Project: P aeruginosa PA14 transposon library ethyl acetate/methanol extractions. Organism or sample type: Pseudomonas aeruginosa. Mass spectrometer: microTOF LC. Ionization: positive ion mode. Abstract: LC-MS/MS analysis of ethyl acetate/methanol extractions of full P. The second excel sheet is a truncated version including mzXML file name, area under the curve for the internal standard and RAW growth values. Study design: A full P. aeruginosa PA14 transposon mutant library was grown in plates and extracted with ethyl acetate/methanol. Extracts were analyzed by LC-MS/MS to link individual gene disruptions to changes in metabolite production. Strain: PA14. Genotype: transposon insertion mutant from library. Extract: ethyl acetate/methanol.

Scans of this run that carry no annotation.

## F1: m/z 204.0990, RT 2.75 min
**vs (>60%)** 159.067, 202.122
**m (5-25%)** 120.046, 130.069, 140.050, 144.046, 158.060, 160.072, 175.059, 187.105

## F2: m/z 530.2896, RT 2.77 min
**vs (>60%)** 229.156
**s (25-60%)** 155.081
**m (5-25%)** 120.080, 127.086, 217.134, 230.158, 284.141
**w (<5%)** 183.150, 274.156, 302.149

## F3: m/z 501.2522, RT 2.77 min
**vs (>60%)** 230.115
**s (25-60%)** 155.081, 183.147, 213.086, 252.134, 337.225
**m (5-25%)** 217.133, 233.129, 245.127, 261.122

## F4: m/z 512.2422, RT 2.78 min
**vs (>60%)** 136.076, 217.133
**s (25-60%)** 359.200
**m (5-25%)** 70.067, 137.075, 183.147, 205.140, 233.130, 337.229, 502.255

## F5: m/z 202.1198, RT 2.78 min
**vs (>60%)** 159.068, 202.120
**s (25-60%)** 158.060, 160.075
**m (5-25%)** 130.070, 132.076, 140.042, 144.038, 172.076, 200.108

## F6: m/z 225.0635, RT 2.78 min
**vs (>60%)** 179.060
**s (25-60%)** 207.055
**m (5-25%)** 180.062, 197.071, 225.065
**w (<5%)** 130.040, 152.048, 153.046, 170.064, 208.053

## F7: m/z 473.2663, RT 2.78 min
**vs (>60%)** 229.155
**s (25-60%)** 217.135, 247.047
**m (5-25%)** 153.065, 154.107, 218.137, 244.090, 253.074, 268.116, 330.120

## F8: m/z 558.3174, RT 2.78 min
**vs (>60%)** 263.139, 360.191
**s (25-60%)** 264.145
**m (5-25%)** 155.095, 171.072, 202.121, 229.157, 230.153, 361.194, 362.187

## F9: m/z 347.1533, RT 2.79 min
**vs (>60%)** 310.149
**s (25-60%)** 136.074, 300.145
**m (5-25%)** 91.055, 233.112, 258.120, 262.117, 271.129, 272.132, 276.128

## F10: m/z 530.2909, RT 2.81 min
**vs (>60%)** 229.156
**s (25-60%)** 155.082
**m (5-25%)** 127.087, 230.158, 284.140
**w (<5%)** 70.063, 120.081, 183.149, 217.134, 302.150

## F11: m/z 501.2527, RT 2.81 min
**vs (>60%)** 230.113
**s (25-60%)** 70.063, 136.076, 155.081, 183.148, 213.087, 217.131, 229.094, 245.127, 337.220

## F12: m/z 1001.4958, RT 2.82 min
**vs (>60%)** 230.116, 337.226, 365.216, 594.320
**s (25-60%)** 183.146, 252.137
**m (5-25%)** 338.234, 366.215, 595.326, 772.407

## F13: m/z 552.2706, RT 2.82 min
**vs (>60%)** 229.153, 439.190, 552.273
**s (25-60%)** 211.142, 342.142
**m (5-25%)** 167.077, 314.135, 324.136, 365.217, 440.190

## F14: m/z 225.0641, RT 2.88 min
**vs (>60%)** 179.061
**s (25-60%)** 207.055
**m (5-25%)** 152.046, 153.045, 180.062, 181.077, 197.070, 208.062, 225.066
**w (<5%)** 129.043

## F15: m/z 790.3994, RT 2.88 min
**vs (>60%)** 383.228
**s (25-60%)** 229.151, 286.174
**m (5-25%)** 217.133, 230.163, 233.125, 245.138, 384.233, 390.183, 790.404

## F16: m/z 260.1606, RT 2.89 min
**vs (>60%)** 260.162
**s (25-60%)** 159.068, 175.062
**m (5-25%)** 132.066, 172.080, 176.063, 181.077, 184.079, 188.072, 214.129

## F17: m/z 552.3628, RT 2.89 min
**vs (>60%)** 211.147, 229.155
**s (25-60%)** 183.152
**m (5-25%)** 86.086, 212.144, 244.129, 249.134, 324.228, 326.209, 356.186

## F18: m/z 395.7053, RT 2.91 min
**vs (>60%)** 136.076
**s (25-60%)** 70.063, 120.079, 155.082, 217.137, 229.160, 245.126, 261.128
**m (5-25%)** 199.117, 233.131

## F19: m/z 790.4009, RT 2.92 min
**vs (>60%)** 229.154, 383.229
**s (25-60%)** 286.177, 384.228
**m (5-25%)** 120.080, 136.073, 217.131, 233.128, 261.124, 790.410

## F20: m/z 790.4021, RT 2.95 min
**vs (>60%)** 383.229
**s (25-60%)** 229.156
**m (5-25%)** 120.081, 155.081, 233.128, 261.124, 286.174, 384.231, 530.301, 790.408

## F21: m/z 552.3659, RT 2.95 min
**vs (>60%)** 229.155
**s (25-60%)** 183.148, 211.143
**m (5-25%)** 70.063, 230.157, 324.231
**w (<5%)** 86.096, 296.234, 306.213, 439.282

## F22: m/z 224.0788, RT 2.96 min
**vs (>60%)** 179.058
**s (25-60%)** 207.054
**m (5-25%)** 152.047, 171.054, 180.063, 181.074, 197.078, 208.068
**w (<5%)** 128.046, 153.050

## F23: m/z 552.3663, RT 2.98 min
**vs (>60%)** 211.144, 229.154
**s (25-60%)** 183.148
**m (5-25%)** 86.095, 184.150, 230.157, 324.226, 342.235
**w (<5%)** 126.056, 212.148

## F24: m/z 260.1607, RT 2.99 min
**vs (>60%)** 175.060
**s (25-60%)** 147.068, 188.068
**m (5-25%)** 146.060, 159.068, 162.052, 176.064, 187.087, 252.942, 258.155

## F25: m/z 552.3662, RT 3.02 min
**vs (>60%)** 211.143, 229.153
**s (25-60%)** 183.150
**m (5-25%)** 98.057, 212.145, 230.154, 244.129, 324.225, 342.240
**w (<5%)** 70.064

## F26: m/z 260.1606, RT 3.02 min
**vs (>60%)** 260.163
**s (25-60%)** 175.060
**m (5-25%)** 147.069, 154.028, 158.060, 159.065, 176.068, 186.083, 187.093, 188.065

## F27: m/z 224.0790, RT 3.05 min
**vs (>60%)** 179.060
**s (25-60%)** 207.057
**m (5-25%)** 152.050, 180.061, 181.071, 197.070, 208.061, 224.081
**w (<5%)** 153.044, 170.058

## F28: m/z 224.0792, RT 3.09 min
**vs (>60%)** 179.060
**s (25-60%)** 207.055
**m (5-25%)** 152.049, 170.058, 180.061, 181.072, 197.070, 208.060, 224.080
**w (<5%)** 171.054

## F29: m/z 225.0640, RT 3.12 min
**vs (>60%)** 179.060
**s (25-60%)** 207.055
**m (5-25%)** 153.048, 170.055, 180.063, 181.075, 197.070, 208.057, 225.065
**w (<5%)** 152.050

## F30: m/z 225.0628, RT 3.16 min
**vs (>60%)** 179.061
**s (25-60%)** 207.057
**m (5-25%)** 152.049, 153.046, 178.033, 180.065, 197.068, 208.057, 225.066
**w (<5%)** 171.057

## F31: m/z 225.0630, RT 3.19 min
**vs (>60%)** 179.060
**s (25-60%)** 207.054
**m (5-25%)** 152.048, 153.046, 180.061, 208.057, 225.066
**w (<5%)** 130.039, 171.055, 197.069

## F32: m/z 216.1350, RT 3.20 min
**vs (>60%)** 159.066, 216.139
**m (5-25%)** 130.064, 160.070, 172.075
**w (<5%)** 84.960, 120.046, 121.967, 158.057, 174.112

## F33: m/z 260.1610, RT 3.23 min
**vs (>60%)** 159.072, 175.062
**s (25-60%)** 146.057, 188.075
**m (5-25%)** 93.065, 130.059, 147.064, 176.064, 199.078, 242.157

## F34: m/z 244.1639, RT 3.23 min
**vs (>60%)** 172.074
**s (25-60%)** 159.067, 162.049
**m (5-25%)** 144.038, 160.091, 180.090, 184.083, 185.087, 192.063, 242.151

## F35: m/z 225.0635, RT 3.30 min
**vs (>60%)** 179.060
**s (25-60%)** 207.055
**m (5-25%)** 152.049, 171.054, 180.062, 197.070, 208.058, 225.067
**w (<5%)** 153.048, 170.058

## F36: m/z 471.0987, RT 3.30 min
**vs (>60%)** 247.046
**m (5-25%)** 116.071, 130.066, 205.122, 231.034, 233.141, 244.179, 248.049, 255.136, 312.187

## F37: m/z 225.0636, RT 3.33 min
**vs (>60%)** 179.060
**s (25-60%)** 207.055
**m (5-25%)** 180.062, 197.072, 225.066
**w (<5%)** 152.047, 153.043, 170.060, 171.056, 208.059

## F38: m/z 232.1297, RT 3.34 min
**vs (>60%)** 159.066, 232.133
**s (25-60%)** 158.058, 186.091, 230.152
**m (5-25%)** 116.049, 160.065, 162.057, 172.069, 176.063

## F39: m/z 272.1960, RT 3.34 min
**vs (>60%)** 159.064, 184.079, 270.183
**s (25-60%)** 185.078
**m (5-25%)** 150.966, 156.020, 167.069, 174.086, 175.058, 255.004

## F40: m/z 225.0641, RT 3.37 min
**vs (>60%)** 179.061
**s (25-60%)** 207.055
**m (5-25%)** 152.048, 180.063, 197.070, 225.065
**w (<5%)** 153.047, 170.060, 171.057, 208.058

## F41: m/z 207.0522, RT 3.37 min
**vs (>60%)** 179.059
**s (25-60%)** 152.049, 180.060
**m (5-25%)** 99.023, 146.065, 153.042, 154.044, 171.047, 178.039, 197.064

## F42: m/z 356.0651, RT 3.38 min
**vs (>60%)** 207.055, 255.045, 273.056
**s (25-60%)** 179.062, 219.028, 225.066, 253.044
**m (5-25%)** 208.058, 237.034, 262.048

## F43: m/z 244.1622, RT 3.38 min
**vs (>60%)** 159.067
**s (25-60%)** 172.079
**m (5-25%)** 157.097, 168.075, 174.053, 176.068, 184.072, 185.087, 198.094, 242.149

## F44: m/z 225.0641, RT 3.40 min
**vs (>60%)** 179.061
**s (25-60%)** 207.056
**m (5-25%)** 152.048, 180.063, 197.071, 208.058, 225.066
**w (<5%)** 153.046, 170.059, 171.055

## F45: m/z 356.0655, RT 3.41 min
**vs (>60%)** 207.056
**s (25-60%)** 179.062, 181.074, 225.065, 237.033, 255.044, 273.056
**m (5-25%)** 253.050, 274.059, 317.048

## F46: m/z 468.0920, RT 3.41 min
**vs (>60%)** 247.049
**s (25-60%)** 253.042
**m (5-25%)** 179.059, 207.056, 225.066, 237.034, 244.166, 255.041, 273.052
**w (<5%)** 262.058

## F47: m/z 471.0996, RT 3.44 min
**vs (>60%)** 247.048
**m (5-25%)** 168.026, 200.150, 223.148, 225.063, 229.158, 244.142, 246.175, 248.047, 250.035

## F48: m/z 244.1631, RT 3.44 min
**vs (>60%)** 159.067
**s (25-60%)** 158.065, 172.074, 184.075
**m (5-25%)** 156.079, 160.073, 173.079, 175.061, 185.084, 207.053

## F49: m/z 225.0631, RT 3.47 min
**vs (>60%)** 179.061
**s (25-60%)** 180.065, 207.056
**m (5-25%)** 152.047, 170.058, 197.069, 208.058, 225.064
**w (<5%)** 130.044, 171.055

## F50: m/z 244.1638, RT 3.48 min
**vs (>60%)** 159.069
**m (5-25%)** 160.072, 172.075, 173.085, 184.080, 242.150
**w (<5%)** 174.053, 175.063, 186.079, 202.084

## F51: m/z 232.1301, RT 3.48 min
**vs (>60%)** 230.154, 232.133
**s (25-60%)** 159.066
**m (5-25%)** 144.046, 147.066, 158.057, 172.079, 175.064, 176.071, 188.065

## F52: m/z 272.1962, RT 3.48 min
**vs (>60%)** 159.066, 270.188
**s (25-60%)** 175.063, 184.078, 185.081
**m (5-25%)** 130.066, 158.057, 160.073, 172.077, 173.082

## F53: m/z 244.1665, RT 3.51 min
**vs (>60%)** 244.170
**s (25-60%)** 159.067
**m (5-25%)** 130.064, 160.072, 172.075, 173.081, 184.075, 242.152
**w (<5%)** 104.045, 225.162

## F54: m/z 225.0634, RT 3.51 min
**vs (>60%)** 179.061
**s (25-60%)** 180.065, 207.056
**m (5-25%)** 130.037, 152.052, 153.050, 171.053, 197.076, 208.061, 225.066

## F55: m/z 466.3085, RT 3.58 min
**vs (>60%)** 337.253, 412.280
**s (25-60%)** 199.146, 209.132, 213.162, 227.155, 319.239
**m (5-25%)** 107.084, 147.122, 159.116

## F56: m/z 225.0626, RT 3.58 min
**vs (>60%)** 179.058
**s (25-60%)** 180.065, 207.057
**m (5-25%)** 148.960, 152.044, 154.044, 170.065, 179.980, 184.094, 208.109

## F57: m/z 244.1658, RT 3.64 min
**vs (>60%)** 159.068
**s (25-60%)** 172.075
**m (5-25%)** 160.071, 173.081, 184.072, 242.145
**w (<5%)** 132.078, 174.060, 175.066, 185.083

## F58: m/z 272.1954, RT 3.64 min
**vs (>60%)** 272.199
**s (25-60%)** 184.073, 185.081
**m (5-25%)** 159.067, 160.073, 172.074, 186.088, 206.045, 270.188
**w (<5%)** 156.076

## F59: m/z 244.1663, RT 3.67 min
**vs (>60%)** 159.068, 244.170
**s (25-60%)** 172.075
**m (5-25%)** 173.080, 184.076, 185.081
**w (<5%)** 146.057, 158.063, 160.071, 242.152

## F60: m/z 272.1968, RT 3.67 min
**vs (>60%)** 159.069, 172.074, 270.187
**s (25-60%)** 173.076, 184.076
**m (5-25%)** 160.069, 161.076, 183.064, 185.086, 186.090
